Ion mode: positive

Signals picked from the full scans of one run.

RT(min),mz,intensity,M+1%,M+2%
3.66,141.963,4.7e1,-,-
3.66,450.117,3.0e1,-,-
3.67,727.232,7.6e1,-,-
3.67,212.174,1.8e1,-,-
3.68,102.095,2.2e1,-,-
3.68,111.985,1.7e1,-,-
3.69,128.955,4.6e1,-,-
3.70,147.048,3.9e1,-,-
3.70,773.231,8.4e1,33,-
3.70,616.274,3.6e1,-,-
3.70,263.146,3.2e1,-,-
3.72,743.217,9.0e1,-,-
3.72,437.211,6.7e1,-,-
3.73,158.965,7.5e1,-,-
3.73,420.260,4.1e1,-,-
3.74,727.209,5.8e1,-,-
3.75,668.355,2.7e1,-,-
3.75,667.863,3.6e1,-,-
3.75,186.961,2.5e1,-,-
3.77,452.178,8.1e1,-,-
3.77,433.125,3.8e1,-,-
3.78,265.158,8.8e1,-,-
3.78,744.214,3.3e1,34,-
3.80,1214.229,8.9e1,111,42
3.80,681.085,4.4e1,-,-
3.80,924.643,1.7e1,-,-
3.81,607.613,7.1e1,-,-
3.81,580.933,4.3e1,-,-
3.81,1164.342,3.0e1,-,-
3.81,177.057,2.8e1,-,-
3.81,598.169,2.5e1,-,-
3.81,406.170,7.2e1,-,-
3.81,603.142,5.0e1,-,-
3.82,207.068,2.1e1,-,-
3.83,473.263,3.5e1,-,-
3.84,406.176,7.8e1,-,-
3.84,634.064,5.9e1,-,-
3.84,584.491,2.9e1,-,-
3.85,635.082,5.8e1,-,-
3.85,609.109,5.0e1,-,-
